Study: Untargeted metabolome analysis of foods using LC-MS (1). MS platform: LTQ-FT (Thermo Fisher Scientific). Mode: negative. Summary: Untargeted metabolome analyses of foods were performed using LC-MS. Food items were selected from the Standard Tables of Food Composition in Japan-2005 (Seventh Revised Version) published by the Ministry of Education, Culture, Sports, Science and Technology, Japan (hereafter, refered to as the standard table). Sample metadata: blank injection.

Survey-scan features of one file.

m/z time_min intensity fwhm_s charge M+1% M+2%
394.601 81.16 1.4e3 38 - - -
502.216 81.16 1.0e3 71 - - -
518.087 81.16 9.1e2 191 - - -
804.493 81.16 9.1e2 19 - - -
492.122 81.16 8.6e2 42 - - -
794.464 81.16 8.5e2 19 - - -
520.963 81.16 7.1e2 78 - - -
520.084 81.16 6.9e2 107 - - -
1110.744 81.16 6.0e2 25 - - -
750.981 81.16 5.6e2 175 - - -
560.163 81.16 5.4e2 38 - - -
789.177 81.21 1.9e3 32 - - -
424.948 81.21 1.2e3 35 - - -
502.207 81.21 9.2e2 35 - - -
690.511 81.21 6.9e2 32 - - -
564.273 81.21 6.2e2 450 - - -
368.294 81.21 6.1e2 81 - - -
394.591 81.26 1.1e3 19 - - -
331.246 81.26 1.1e3 148 - - -
424.942 81.26 9.8e2 19 - - -
460.353 81.26 6.2e2 19 - - -
297.151 81.32 7.7e2 94 - - -
457.198 81.32 6.7e2 188 - - -
380.973 81.37 2.0e3 58 - - -
329.231 81.37 7.8e2 94 - - -
355.228 81.37 7.0e2 146 - - -
389.233 81.43 1.4e3 103 - - -
271.226 81.43 1.3e3 264 - - -
311.221 81.43 1.2e3 218 - - -
327.215 81.53 7.8e2 68 - - -
613.838 81.59 2.0e3 16 - - -
394.617 81.59 1.0e3 23 - - -
229.180 81.59 9.9e2 48 - - -
407.280 81.59 9.7e2 181 - - -
407.262 81.64 1.6e3 74 - - -
552.444 81.64 1.6e3 52 - - -
394.607 81.64 1.4e3 13 - - -
424.963 81.64 1.3e3 26 - - -
502.227 81.64 1.0e3 36 - - -
920.719 81.64 9.0e2 56 - - -
